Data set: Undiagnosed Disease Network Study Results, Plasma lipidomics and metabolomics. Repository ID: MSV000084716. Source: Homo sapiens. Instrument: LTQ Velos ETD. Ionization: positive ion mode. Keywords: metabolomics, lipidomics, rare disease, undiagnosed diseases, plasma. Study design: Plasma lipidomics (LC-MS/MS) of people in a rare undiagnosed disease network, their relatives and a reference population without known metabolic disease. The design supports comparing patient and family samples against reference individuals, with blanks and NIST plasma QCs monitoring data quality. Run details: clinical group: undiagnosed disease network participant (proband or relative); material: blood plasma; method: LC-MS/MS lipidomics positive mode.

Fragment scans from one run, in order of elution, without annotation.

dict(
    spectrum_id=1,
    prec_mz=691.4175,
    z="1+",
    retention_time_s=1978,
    peaks=[(123.0411, 6), (195.0963, 5), (197.0755, 5), (215.2016, 5), (301.1410, 25), (343.1314, 39), (357.1472, 100), (358.1468, 7), (371.1632, 43), (385.1757, 5), (406.7593, 4), (413.2659, 28), (438.1475, 5), (673.5005, 85), (674.3780, 5), (678.2559, 5)]
)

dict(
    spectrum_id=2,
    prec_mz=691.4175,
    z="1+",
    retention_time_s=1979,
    peaks=[(301.0461, 17), (413.1627, 100), (673.4268, 11)]
)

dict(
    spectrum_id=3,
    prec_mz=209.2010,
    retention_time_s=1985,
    peaks=[(139.0782, 10), (148.9803, 100), (166.9863, 55), (182.1931, 13), (190.9781, 82)]
)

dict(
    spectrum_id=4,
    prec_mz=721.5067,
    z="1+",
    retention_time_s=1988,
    peaks=[(123.0420, 49), (173.0767, 29), (181.0837, 46), (184.0739, 56), (185.1831, 26), (265.9524, 30), (285.7751, 29), (357.1478, 66), (371.1630, 100), (381.0804, 31), (385.1718, 33), (386.1797, 35), (437.4277, 33), (469.1922, 56), (474.9357, 40), (591.1105, 25), (595.3336, 90), (705.3089, 28)]
)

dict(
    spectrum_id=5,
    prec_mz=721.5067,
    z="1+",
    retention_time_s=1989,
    peaks=[(309.1708, 10), (339.1414, 13), (371.0624, 16), (441.3152, 13), (461.2917, 13), (465.2992, 10), (469.1107, 11), (489.3683, 12), (499.9592, 10), (517.1300, 17), (527.0872, 10), (547.2661, 10), (561.3034, 10), (575.7265, 10), (578.9977, 12), (585.0341, 21), (586.0920, 16), (591.5050, 15), (595.3022, 74), (597.4883, 11), (607.1968, 12), (617.3909, 10), (633.3018, 12), (636.1797, 55), (647.4400, 17), (648.5237, 15), (661.3084, 100), (662.1545, 15), (663.2819, 45), (664.3798, 11), (675.2154, 11), (685.5984, 37), (686.4688, 11), (702.5610, 33), (703.5623, 76), (704.4377, 26)]
)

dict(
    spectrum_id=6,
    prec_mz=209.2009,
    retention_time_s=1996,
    peaks=[(139.0211, 17), (148.9384, 100), (166.9434, 66), (182.1155, 16), (190.2004, 6), (190.9875, 89)]
)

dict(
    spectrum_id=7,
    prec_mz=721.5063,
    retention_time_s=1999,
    peaks=[(93.1140, 29), (123.0415, 49), (155.0595, 24), (166.8867, 34), (173.8412, 25), (195.0985, 31), (253.1413, 28), (273.1114, 25), (313.8178, 26), (357.1475, 54), (371.1614, 100), (424.4456, 24), (462.1383, 23), (465.0674, 26), (469.2005, 50), (595.3380, 83), (605.3683, 27)]
)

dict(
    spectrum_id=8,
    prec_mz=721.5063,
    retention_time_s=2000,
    peaks=[(265.1759, 10), (359.1077, 9), (377.2763, 8), (395.0940, 9), (397.2275, 9), (403.2697, 11), (441.3230, 9), (443.1815, 7), (487.2088, 8), (506.9452, 10), (527.4413, 10), (545.4841, 17), (559.3682, 14), (583.6239, 8), (585.1919, 36), (585.9238, 13), (591.3060, 18), (595.4182, 53), (596.2228, 8), (607.4386, 19), (632.4840, 8), (636.4016, 43), (637.0938, 15), (643.5923, 13), (647.5773, 12), (661.3987, 57), (663.1200, 33), (664.0235, 11), (674.9479, 9), (676.9275, 13), (685.6684, 10), (686.5982, 12), (694.6698, 9), (702.5680, 31), (703.5306, 100), (704.5288, 23)]
)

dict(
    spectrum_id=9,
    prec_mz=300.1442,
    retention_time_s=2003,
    peaks=[(97.9374, 29), (114.0283, 36), (135.1711, 12), (168.0986, 23), (185.9891, 5), (207.0042, 8), (215.1216, 12), (236.0782, 11), (239.8954, 15), (241.2824, 33), (242.1418, 21), (245.2983, 25), (272.2147, 11), (282.3314, 100), (283.3388, 71)]
)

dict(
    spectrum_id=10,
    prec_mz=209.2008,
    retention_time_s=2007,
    peaks=[(139.0670, 10), (148.9612, 100), (166.9539, 49), (182.1344, 9), (190.9615, 90)]
)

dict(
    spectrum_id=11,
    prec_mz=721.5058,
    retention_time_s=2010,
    peaks=[(109.8908, 25), (112.9210, 23), (137.0593, 29), (175.9984, 23), (181.0854, 29), (183.7926, 24), (184.0735, 52), (184.2073, 22), (195.1903, 23), (227.0480, 26), (290.3589, 26), (357.1453, 39), (371.1649, 95), (372.1682, 27), (385.1810, 36), (469.1905, 41), (518.9117, 23), (553.0533, 27), (583.8168, 24), (595.3381, 100), (607.4043, 26), (638.9020, 25)]
)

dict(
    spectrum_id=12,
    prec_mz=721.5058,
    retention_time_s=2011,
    peaks=[(267.2020, 20), (377.1873, 14), (385.1459, 12), (387.1808, 25), (397.2570, 11), (399.2668, 12), (442.2294, 17), (443.1858, 34), (449.1952, 11), (463.4947, 11), (531.4860, 15), (534.3545, 18), (544.9823, 15), (559.3708, 14), (575.2828, 22), (578.5243, 15), (585.1625, 22), (585.9999, 18), (591.3350, 16), (595.3137, 100), (597.5320, 20), (633.5211, 24), (636.2861, 91), (637.2348, 15), (647.3475, 14), (660.8700, 16), (661.5124, 36), (662.3641, 16), (663.4463, 37), (664.6422, 13), (685.2526, 13), (686.2584, 18), (694.6287, 14), (702.6450, 43), (703.5352, 90), (704.5255, 44)]
)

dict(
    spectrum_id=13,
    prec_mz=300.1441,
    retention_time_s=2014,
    peaks=[(128.1291, 12), (154.1116, 29), (240.2402, 21), (282.2196, 100), (283.0837, 22)]
)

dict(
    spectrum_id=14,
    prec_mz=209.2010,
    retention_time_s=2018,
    peaks=[(100.1271, 4), (139.0834, 8), (148.9754, 100), (166.9866, 48), (190.9561, 76)]
)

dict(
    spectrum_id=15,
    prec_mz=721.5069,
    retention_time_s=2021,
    peaks=[(105.9927, 27), (107.9669, 39), (123.0414, 43), (180.2254, 25), (184.0750, 39), (207.0659, 28), (232.2802, 33), (250.2029, 27), (251.8448, 27), (331.3479, 28), (346.1745, 28), (357.1439, 34), (371.1630, 100), (372.1691, 48), (418.2285, 27), (595.3408, 78)]
)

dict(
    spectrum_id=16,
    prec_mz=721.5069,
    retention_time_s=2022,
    peaks=[(343.1610, 15), (357.0847, 21), (369.1540, 14), (371.2510, 24), (373.1061, 23), (413.2870, 24), (465.1613, 20), (473.3864, 18), (491.3625, 18), (498.1378, 14), (503.2363, 22), (525.5346, 16), (531.1894, 16), (533.2970, 15), (547.3331, 15), (567.2395, 18), (574.4036, 17), (585.1429, 47), (585.9044, 36), (595.3337, 88), (597.4564, 24), (607.2988, 17), (636.1541, 88), (636.9508, 24), (647.4321, 38), (659.7169, 20), (661.2768, 100), (662.1017, 25), (663.2601, 43), (667.7775, 19), (684.6500, 22), (685.4338, 24), (686.5724, 20), (702.5910, 53), (703.5557, 96), (704.4997, 45)]
)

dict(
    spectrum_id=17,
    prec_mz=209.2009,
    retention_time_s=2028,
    peaks=[(139.0526, 11), (148.9679, 100), (166.9604, 52), (182.2207, 14), (190.9795, 87)]
)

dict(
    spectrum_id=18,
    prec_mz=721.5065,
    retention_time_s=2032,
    peaks=[(266.9729, 5), (313.2518, 5), (357.2758, 5), (373.2103, 7), (383.3661, 5), (435.4543, 5), (443.2108, 6), (468.9412, 5), (489.4433, 7), (531.2633, 5), (533.4410, 7), (549.4266, 9), (585.3995, 19), (586.1964, 5), (591.2294, 6), (594.0750, 5), (595.4566, 37), (597.5092, 7), (603.4494, 7), (605.6284, 5), (621.5649, 6), (622.5429, 9), (636.2563, 22), (637.1527, 9), (647.4578, 7), (660.8033, 13), (661.5686, 38), (662.6023, 9), (663.4685, 19), (678.2404, 5), (685.6230, 8), (694.5599, 8), (702.5912, 23), (703.5148, 41), (704.6397, 14), (721.5012, 100)]
)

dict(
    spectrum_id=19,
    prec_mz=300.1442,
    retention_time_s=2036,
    peaks=[(95.0145, 8), (168.1743, 14), (191.0091, 8), (205.0764, 6), (227.9821, 44), (240.1443, 25), (241.0209, 26), (256.7903, 8), (282.3134, 100), (283.1500, 54)]
)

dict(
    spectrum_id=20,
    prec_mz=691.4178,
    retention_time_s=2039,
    peaks=[(93.0868, 5), (95.0862, 5), (180.1240, 4), (181.0854, 5), (274.8226, 5), (301.1412, 24), (343.1305, 30), (357.1471, 100), (358.1520, 6), (360.1625, 6), (371.1622, 40), (413.2672, 46), (415.3193, 5), (427.8306, 4), (520.8395, 5), (554.6187, 5), (627.8920, 5), (673.4991, 69), (675.8981, 5), (691.4209, 20)]
)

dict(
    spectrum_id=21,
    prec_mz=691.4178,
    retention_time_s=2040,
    peaks=[(301.0619, 22), (413.1805, 100), (673.4866, 14), (674.4189, 5)]
)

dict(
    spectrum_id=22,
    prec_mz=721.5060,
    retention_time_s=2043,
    peaks=[(107.9673, 45), (160.0159, 27), (181.0838, 42), (184.0723, 40), (254.0113, 28), (260.9112, 27), (279.1672, 27), (319.3742, 27), (357.1442, 55), (371.1638, 88), (453.0755, 31), (469.1927, 40), (474.8761, 24), (492.4800, 26), (595.3348, 100), (713.4136, 30)]
)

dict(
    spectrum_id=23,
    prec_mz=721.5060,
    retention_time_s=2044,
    peaks=[(210.9894, 10), (371.2112, 13), (385.3313, 10), (397.2737, 13), (441.3250, 10), (469.3320, 16), (473.4293, 16), (483.3516, 11), (493.2296, 15), (531.3725, 12), (575.5462, 15), (585.1819, 37), (586.1193, 17), (588.8148, 15), (590.1354, 10), (595.3879, 98), (597.5181, 26), (607.3678, 15), (633.6154, 10), (636.2179, 71), (639.3287, 11), (647.2953, 19), (658.4589, 15), (661.3633, 100), (662.3950, 10), (663.4603, 48), (668.7708, 11), (671.5484, 16), (675.5298, 13), (677.4195, 14), (685.5211, 30), (686.5486, 14), (689.3129, 12), (702.7703, 46), (703.6161, 73), (704.4999, 62)]
)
